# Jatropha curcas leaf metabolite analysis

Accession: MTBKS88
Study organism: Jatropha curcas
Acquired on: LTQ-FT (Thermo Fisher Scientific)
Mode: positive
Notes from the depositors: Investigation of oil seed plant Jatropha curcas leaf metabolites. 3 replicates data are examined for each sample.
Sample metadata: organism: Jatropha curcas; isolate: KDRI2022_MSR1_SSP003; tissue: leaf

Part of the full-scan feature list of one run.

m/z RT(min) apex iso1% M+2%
818.414 20.74 4.7e3 - -
405.447 20.74 4.5e3 - -
415.448 20.74 4.1e3 - -
743.034 20.74 2.8e3 - -
359.756 20.77 3.7e3 - -
539.599 20.77 3.7e3 - -
632.266 20.77 2.8e3 - -
596.155 20.79 1.8e4 - -
377.043 20.82 2.1e4 - -
249.207 20.88 3.2e3 - -
405.207 20.90 4.8e3 - -
266.233 20.90 4.5e3 - -
379.039 20.98 2.2e4 - -
607.266 20.98 1.6e4 22 -
540.947 20.98 9.0e3 - -
470.357 20.98 7.5e3 - -
608.269 20.98 5.1e3 - -
541.281 20.98 4.3e3 - -
832.398 20.98 3.8e3 - -
298.189 20.98 3.3e3 - -
635.297 20.98 2.9e3 - -
203.096 20.98 2.7e3 53 -
405.459 21.01 4.9e3 - -
607.241 21.01 3.6e3 - -
272.191 21.01 3.3e3 - -
236.184 21.12 1.5e4 - -
304.641 21.12 9.8e3 - -
570.325 21.12 7.3e3 - -
519.215 21.12 6.8e3 - -
309.004 21.12 5.9e3 - -
814.945 21.12 4.0e3 - -
822.395 21.12 3.0e3 - -
269.810 21.12 3.0e3 - -
539.603 21.14 2.9e3 - -
539.636 21.14 2.9e3 - -
271.189 21.17 1.3e4 - -
304.634 21.17 8.3e3 - -
305.142 21.17 6.6e3 - -
405.208 21.17 4.8e3 - -
382.029 21.17 4.4e3 - -
405.447 21.17 3.9e3 - -
311.995 21.20 1.3e4 19 -
271.188 21.22 1.7e4 - -
467.189 21.22 4.4e3 - -
405.208 21.28 5.1e3 - -
453.137 21.33 1.6e4 - -
822.911 21.36 3.0e3 - -
379.039 21.38 1.8e4 - -
470.166 21.38 7.3e3 - -
311.001 21.38 5.5e3 - -
543.109 21.38 5.3e3 - -
475.121 21.38 5.1e3 - -
453.146 21.38 4.6e3 - -
537.092 21.41 8.8e3 - -
453.125 21.41 8.5e3 23 -
304.634 21.41 7.9e3 54 -
382.029 21.41 5.0e3 - -
811.903 21.44 5.5e3 - -
470.357 21.44 5.4e3 - -
540.947 21.46 8.1e3 - -
309.004 21.49 4.8e3 - -
208.039 21.52 6.8e3 - -
305.144 21.52 4.4e3 - -
814.972 21.52 4.0e3 - -
405.208 21.54 6.5e3 - -
382.029 21.54 6.1e3 - -
608.267 21.54 5.9e3 - -
541.281 21.54 4.9e3 - -
405.459 21.54 4.9e3 - -
579.270 21.54 4.0e3 - -
611.278 21.54 3.4e3 - -
562.342 21.54 3.4e3 - -
743.033 21.54 3.3e3 - -
819.987 21.54 3.1e3 - -
415.448 21.57 3.0e3 - -
304.641 21.60 1.0e4 57 -
309.004 21.60 6.6e3 - -
405.196 21.60 5.7e3 37 -
816.970 21.60 4.3e3 40 79
818.414 21.60 4.3e3 - -
359.751 21.60 3.7e3 - -
391.284 21.60 3.3e3 - -
816.986 21.62 2.0e4 - -
814.989 21.62 1.7e4 - -
311.995 21.62 1.7e4 - -
271.188 21.62 1.6e4 - -
553.262 21.62 1.6e4 - -
818.984 21.62 1.0e4 - -
381.036 21.62 9.7e3 - -
249.206 21.62 9.5e3 - -
812.992 21.62 7.1e3 32 -
305.157 21.62 3.7e3 - -
821.864 21.62 3.1e3 - -
294.264 21.62 2.8e3 - -
462.231 21.68 3.2e3 - -
815.993 21.71 6.2e3 - -
541.282 21.71 4.7e3 67 -
331.102 21.71 3.9e3 - -
467.189 21.73 1.8e4 - -
462.234 21.73 1.3e4 - -
